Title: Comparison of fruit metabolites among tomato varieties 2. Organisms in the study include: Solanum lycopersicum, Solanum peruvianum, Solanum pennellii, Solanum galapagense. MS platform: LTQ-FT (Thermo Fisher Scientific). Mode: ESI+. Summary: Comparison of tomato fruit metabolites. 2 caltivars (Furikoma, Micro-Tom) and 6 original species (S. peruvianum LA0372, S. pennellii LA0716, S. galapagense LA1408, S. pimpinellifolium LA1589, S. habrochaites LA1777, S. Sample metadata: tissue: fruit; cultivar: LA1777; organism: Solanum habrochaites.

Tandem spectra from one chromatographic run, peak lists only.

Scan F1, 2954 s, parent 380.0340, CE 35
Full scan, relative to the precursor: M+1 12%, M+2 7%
    311.9069	1000

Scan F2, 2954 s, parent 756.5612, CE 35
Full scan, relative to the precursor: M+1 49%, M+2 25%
    317.0238	186
    319.3587	239
    342.1505	216
    397.6747	250
    478.4013	386
    496.1544	970
    499.7921	822
    500.4176	242
    518.3316	385
    560.7595	402
    563.7947	390
    594.2089	323
    615.5847	1000
    658.5525	536

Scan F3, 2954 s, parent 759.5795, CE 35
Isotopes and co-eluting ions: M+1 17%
    281.1217	220
    282.2435	220
    491.9121	394
    496.4638	1000
    497.3091	384
    500.2168	368
    502.3932	615
    519.6706	216
    575.4218	288
    576.4025	445
    597.5947	502
    659.2828	325
    717.3506	412
    736.0438	417

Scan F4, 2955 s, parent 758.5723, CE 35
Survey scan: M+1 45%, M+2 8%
    379.2274	137
    461.8918	130
    478.2048	380
    496.3904	735
    500.3709	287
    502.3517	1000
    573.5570	536
    597.4457	99
    598.6061	451
    617.3376	145
    630.0643	125
    639.9283	166
    736.3267	123
    740.7392	101

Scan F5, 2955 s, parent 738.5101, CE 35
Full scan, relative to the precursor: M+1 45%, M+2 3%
    597.4243	1000

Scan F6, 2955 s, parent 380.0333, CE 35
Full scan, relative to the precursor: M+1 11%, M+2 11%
    311.9568	1000

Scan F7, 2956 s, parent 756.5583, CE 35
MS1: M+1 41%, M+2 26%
    275.1584	247
    317.1452	111
    474.2334	166
    476.4127	123
    478.4145	1000
    494.4025	179
    496.4047	447
    511.1512	153
    538.6110	121
    570.8057	150
    573.2059	121
    615.4960	597
    658.5557	118
    720.4568	220

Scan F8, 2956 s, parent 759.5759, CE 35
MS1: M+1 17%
    281.3076	459
    399.7990	651
    480.4042	403
    496.1046	536
    497.4206	834
    502.2175	837
    574.6039	620
    598.6688	426
    618.7463	1000
    639.5977	987
    640.9375	389
    737.3646	628
    740.3400	712
    742.0305	408

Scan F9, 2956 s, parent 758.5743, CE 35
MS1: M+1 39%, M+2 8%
    409.3491	142
    478.4521	340
    494.3934	166
    496.3359	579
    502.5220	1000
    503.3094	142
    512.3419	141
    573.4628	172
    575.4033	166
    597.4128	208
    599.6204	143
    617.4223	471
    698.0867	221
    722.2673	232

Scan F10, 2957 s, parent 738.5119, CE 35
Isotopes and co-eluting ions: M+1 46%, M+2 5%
    597.4319	1000

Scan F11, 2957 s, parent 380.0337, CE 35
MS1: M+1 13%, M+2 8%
    311.9103	1000

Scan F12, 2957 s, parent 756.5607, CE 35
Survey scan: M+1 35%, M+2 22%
    277.3134	108
    343.3945	162
    476.4490	115
    478.4107	986
    487.2561	112
    491.4262	166
    496.4341	312
    500.3943	1000
    512.3898	202
    615.6438	179
    713.4865	354
    738.4416	152
    739.3952	151
    741.3436	100

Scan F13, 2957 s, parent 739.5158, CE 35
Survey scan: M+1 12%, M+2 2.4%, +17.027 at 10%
    597.7614	245
    598.4344	1000

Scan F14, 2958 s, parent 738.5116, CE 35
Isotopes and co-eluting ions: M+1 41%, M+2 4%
    597.3963	1000

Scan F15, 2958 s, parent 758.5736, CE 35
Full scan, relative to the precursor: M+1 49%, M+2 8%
    265.0103	184
    281.2173	286
    373.3506	394
    454.3409	305
    478.2548	993
    496.3382	947
    497.6007	172
    502.3044	1000
    502.9708	596
    515.7693	268
    575.5400	153
    598.6546	263
    599.3984	286
    660.3427	155

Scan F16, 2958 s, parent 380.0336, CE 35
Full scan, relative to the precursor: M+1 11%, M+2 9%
    311.9520	1000

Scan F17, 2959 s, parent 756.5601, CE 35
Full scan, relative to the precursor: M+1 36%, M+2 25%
    279.1811	223
    392.2223	257
    399.3447	222
    478.2297	438
    496.5308	281
    499.8127	408
    500.5340	545
    597.4922	189
    601.7996	198
    615.4809	1000
    658.6733	244
    715.6756	308
    739.6092	221
    746.6837	324

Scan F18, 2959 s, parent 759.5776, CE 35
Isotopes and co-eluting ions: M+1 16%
    281.1099	502
    341.9642	200
    478.4174	425
    479.3890	244
    481.3156	179
    496.4149	662
    497.4626	697
    502.2864	1000
    503.3392	456
    597.8459	156
    599.5845	206
    610.8661	344
    631.1982	169
    739.5660	195

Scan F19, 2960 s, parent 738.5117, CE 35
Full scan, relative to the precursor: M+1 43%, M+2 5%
    597.3962	1000

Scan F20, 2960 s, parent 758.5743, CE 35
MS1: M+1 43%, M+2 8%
    281.1399	137
    317.6653	113
    326.9239	257
    444.7617	343
    455.3018	215
    478.3796	386
    496.5465	1000
    498.3884	192
    500.4247	146
    502.0098	313
    573.5766	145
    575.7488	483
    599.1985	100
    608.7972	92

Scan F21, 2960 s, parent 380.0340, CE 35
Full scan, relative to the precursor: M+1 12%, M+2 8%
    311.9553	1000

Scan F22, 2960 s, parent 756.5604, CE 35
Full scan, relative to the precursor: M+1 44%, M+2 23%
    306.1968	66
    322.9470	69
    398.0435	162
    478.3840	308
    488.3834	98
    496.3671	477
    499.4420	441
    500.3871	1000
    518.1974	112
    605.3647	98
    615.4485	717
    647.9962	266
    694.9391	65
    720.4368	82

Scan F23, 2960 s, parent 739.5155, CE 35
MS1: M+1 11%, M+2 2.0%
    597.7940	211
    598.4461	1000

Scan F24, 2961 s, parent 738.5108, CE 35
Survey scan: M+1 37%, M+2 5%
    597.3633	1000

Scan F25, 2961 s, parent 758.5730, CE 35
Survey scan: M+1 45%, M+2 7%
    420.5034	397
    429.2332	131
    477.1671	336
    478.2858	295
    496.3843	604
    497.5804	201
    502.2595	1000
    573.2252	450
    597.5710	189
    599.5082	198
    629.5829	270
    723.0323	214
    734.2235	196
    742.6168	150

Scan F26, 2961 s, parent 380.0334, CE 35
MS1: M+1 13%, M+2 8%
    311.9730	1000

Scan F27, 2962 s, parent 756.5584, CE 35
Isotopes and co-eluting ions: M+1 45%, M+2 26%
    279.8027	362
    478.4233	991
    487.4094	288
    494.5822	307
    496.1747	1000
    500.1698	665
    502.4611	235
    518.3604	265
    573.4933	489
    596.5582	276
    614.3899	276
    615.5446	775
    658.7172	443
    738.3980	271

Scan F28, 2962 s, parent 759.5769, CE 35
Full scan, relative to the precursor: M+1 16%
    264.2443	323
    281.1952	447
    281.9174	485
    367.2039	239
    478.2805	403
    479.4692	433
    492.1299	190
    496.4077	472
    497.2325	618
    502.4110	1000
    503.3342	365
    576.5504	190
    597.0665	186
    618.1721	420

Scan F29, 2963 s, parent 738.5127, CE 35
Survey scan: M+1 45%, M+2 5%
    597.4032	1000

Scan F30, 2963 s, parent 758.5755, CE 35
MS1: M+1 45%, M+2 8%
    281.2792	432
    300.0394	121
    356.9101	211
    429.0612	151
    478.3698	535
    480.8178	151
    496.2446	514
    497.1968	288
    502.3178	1000
    520.1864	265
    573.5100	321
    575.8454	115
    596.4754	142
    597.3867	129
